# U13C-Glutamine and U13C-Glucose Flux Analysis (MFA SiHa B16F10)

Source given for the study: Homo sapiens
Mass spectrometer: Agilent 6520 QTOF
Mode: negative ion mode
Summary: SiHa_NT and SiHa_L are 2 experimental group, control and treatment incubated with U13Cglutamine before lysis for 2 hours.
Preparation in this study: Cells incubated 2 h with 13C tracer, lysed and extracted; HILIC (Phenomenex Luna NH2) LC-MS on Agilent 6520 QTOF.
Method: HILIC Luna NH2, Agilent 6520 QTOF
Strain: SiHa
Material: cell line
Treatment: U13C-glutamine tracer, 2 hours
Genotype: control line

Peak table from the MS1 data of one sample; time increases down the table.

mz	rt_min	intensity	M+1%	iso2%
344.088	9.47	1.3e3	-	-
272.974	9.47	1.2e3	-	-
404.076	9.47	1.1e3	-	-
405.070	9.49	3.2e3	26	-
189.045	9.49	2.8e3	-	-
300.040	9.49	2.8e3	-	-
289.985	9.49	1.8e3	-	-
272.123	9.49	1.5e3	-	-
1010.027	9.49	1.5e3	-	-
89.025	9.50	1.6e3	-	-
222.012	9.50	1.3e3	-	-
137.035	9.52	1.6e3	-	-
327.030	9.57	1.2e3	-	-
757.919	9.57	1.1e3	89	-
524.298	9.59	2.7e3	-	-
802.561	9.62	1.8e3	-	-
190.064	9.62	1.5e3	-	-
306.068	9.62	1.0e3	-	-
288.064	9.64	1.4e3	-	-
263.006	9.64	1.1e3	-	-
161.994	9.65	1.7e3	-	-
304.064	9.65	1.7e3	-	-
211.073	9.65	1.2e3	-	-
180.065	9.65	1.1e3	-	-
522.281	9.69	1.6e3	-	-
316.111	9.69	1.5e3	-	-
104.035	9.70	1.7e3	-	-
126.017	9.70	1.3e3	-	-
227.201	9.72	1.6e3	-	-
331.266	9.72	1.1e3	-	-
209.066	9.74	1.1e3	-	-
277.106	9.75	1.8e3	-	-
212.022	9.75	1.4e3	-	-
516.158	9.75	1.1e3	-	-
316.112	9.77	1.5e3	-	-
804.606	9.77	1.5e3	-	-
331.125	9.77	1.5e3	-	-
144.030	9.77	1.4e3	-	-
143.107	9.77	1.2e3	-	-
440.165	9.77	1.1e3	-	-
304.066	9.79	2.5e3	28	-
558.361	9.79	1.4e3	-	-
231.062	9.79	1.2e3	-	-
278.060	9.79	1.1e3	-	-
216.086	9.80	3.0e3	-	-
401.055	9.80	1.9e3	-	-
289.060	9.80	1.9e3	-	-
451.179	9.82	1.4e3	-	-
548.179	9.84	1.2e3	-	-
253.023	9.84	1.1e3	-	-
609.144	9.84	1.1e3	-	-
549.175	9.85	2.5e3	36	-
172.063	9.85	2.2e3	-	-
406.157	9.85	1.2e3	-	-
444.202	9.87	2.4e3	-	-
120.038	9.87	2.1e3	-	-
276.064	9.87	2.1e3	-	-
237.091	9.87	2.0e3	-	-
691.976	9.87	1.1e3	-	-
281.097	9.89	1.7e3	-	-
225.090	9.89	1.6e3	-	-
177.039	9.89	1.2e3	-	-
331.119	9.89	1.1e3	-	-
131.047	9.90	2.3e3	-	-
324.074	9.90	2.1e3	-	-
147.084	9.90	1.7e3	-	-
211.076	9.90	1.4e3	-	-
257.073	9.90	1.2e3	-	-
240.085	9.90	1.1e3	-	-
465.170	9.92	2.1e3	-	-
373.169	9.92	1.1e3	-	-
283.264	9.94	2.8e3	-	-
399.059	9.94	1.9e3	-	-
208.067	9.94	1.9e3	-	-
281.094	9.94	1.4e3	-	-
217.087	9.94	1.1e3	-	-
211.073	9.95	1.4e3	-	-
802.573	9.95	1.1e3	-	-
134.050	9.95	1.1e3	-	-
327.128	9.95	1.1e3	-	-
392.069	9.97	2.5e3	-	-
164.039	9.99	1.5e3	-	-
225.086	9.99	1.3e3	-	-
352.161	10.00	1.9e3	-	-
261.061	10.00	1.0e3	-	-
132.061	10.02	2.0e3	-	-
380.092	10.02	1.7e3	-	-
253.019	10.02	1.4e3	-	-
210.930	10.02	1.0e3	-	-
331.109	10.05	1.2e3	-	-
274.053	10.05	1.1e3	-	-
309.111	10.07	1.6e3	-	-
392.291	10.07	1.3e3	-	-
307.016	10.07	1.2e3	-	-
263.007	10.07	1.1e3	-	-
345.107	10.09	1.8e3	-	-
192.019	10.09	1.1e3	-	-
279.126	10.10	1.1e3	-	-
215.043	10.12	1.6e3	-	-
208.070	10.14	2.1e3	-	-
129.042	10.14	1.0e3	-	-
192.068	10.20	1.5e3	-	-
277.119	10.20	1.0e3	-	-
816.575	10.22	1.2e3	-	-
842.590	10.24	1.2e3	-	-
168.077	10.25	1.0e3	-	-
406.156	10.25	1.0e3	-	-
74.025	10.27	2.5e3	-	-
157.122	10.29	2.0e3	-	-
116.069	10.29	1.6e3	-	-
140.012	10.29	1.5e3	-	-
280.638	10.29	1.2e3	-	-
331.105	10.29	1.0e3	-	-
116.035	10.30	2.9e3	-	-
345.092	10.30	1.8e3	-	-
291.099	10.30	1.0e3	-	-
347.090	10.32	1.1e3	-	-
147.049	10.34	1.7e3	-	-
173.054	10.35	1.3e3	-	-
280.133	10.37	3.1e3	-	-
215.046	10.37	1.7e3	-	-
192.020	10.37	1.0e3	-	-
280.136	10.39	2.8e3	-	-
285.046	10.40	1.4e3	-	-
209.064	10.40	1.0e3	-	-
272.116	10.42	3.1e3	-	-
210.928	10.42	2.2e3	-	-
215.042	10.44	1.5e3	-	-
318.148	10.44	1.2e3	-	-
211.074	10.45	1.6e3	-	-
276.047	10.45	1.0e3	-	-
310.903	10.47	1.2e3	-	-
233.045	10.47	1.2e3	-	-
194.937	10.49	2.2e3	-	-
289.061	10.49	2.0e3	-	-
222.101	10.49	1.6e3	-	-
217.085	10.50	1.3e3	-	-
203.067	10.50	1.3e3	-	-
275.106	10.54	2.1e3	-	-
443.130	10.54	1.4e3	-	-
215.050	10.59	1.1e3	-	-
210.927	10.60	2.6e3	-	-
261.057	10.60	1.8e3	-	-
174.062	10.60	1.7e3	-	-
173.054	10.60	1.7e3	-	-
187.072	10.60	1.7e3	-	-
211.070	10.60	1.6e3	-	-
196.072	10.64	2.0e3	-	-
291.096	10.64	1.0e3	-	-
249.037	10.65	3.3e3	-	-
193.054	10.67	3.0e3	-	-
253.021	10.67	1.4e3	-	-
449.291	10.67	1.3e3	-	-
238.008	10.67	1.0e3	-	-
336.899	10.69	3.0e3	-	-
192.071	10.69	1.7e3	-	-
195.034	10.69	1.1e3	-	-
316.980	10.70	1.6e3	-	-
270.880	10.70	1.1e3	-	-
334.992	10.74	2.4e3	-	-
263.006	10.74	1.6e3	-	-
331.267	10.74	1.5e3	-	-
310.902	10.75	1.2e3	-	-
186.973	10.80	1.2e3	-	-
276.048	10.80	1.1e3	-	-
288.068	10.82	1.4e3	-	-
134.975	10.82	1.0e3	-	-
211.076	10.84	1.3e3	-	-
465.171	10.84	1.1e3	-	-
209.068	10.84	1.0e3	-	-
327.029	10.85	1.2e3	-	-
176.929	10.85	1.1e3	-	-
286.911	10.87	2.8e3	-	-
352.862	10.87	1.1e3	-	-
345.091	10.90	1.9e3	-	-
288.910	10.90	1.4e3	-	-
443.135	10.90	1.1e3	-	-
155.947	10.92	2.4e3	-	-
347.089	10.92	1.0e3	-	-
339.035	10.94	1.1e3	-	-
173.077	10.94	1.1e3	-	-
290.068	10.94	1.0e3	-	-
334.139	10.94	1.0e3	-	-
234.922	10.95	1.4e3	-	-
288.905	10.97	1.3e3	-	-
314.920	10.99	1.5e3	-	-
146.033	10.99	1.4e3	-	-
120.034	10.99	1.0e3	-	-
248.049	10.99	1.0e3	-	-
292.891	11.00	3.3e3	-	-
325.027	11.00	2.7e3	-	-
274.053	11.00	1.9e3	-	-
233.924	11.02	1.4e3	-	-
327.022	11.02	1.3e3	-	-
253.020	11.04	1.7e3	-	-
286.057	11.04	1.1e3	-	-
314.925	11.07	1.5e3	-	-
314.874	11.07	1.3e3	-	-
233.047	11.09	1.8e3	-	-
291.101	11.09	1.2e3	-	-
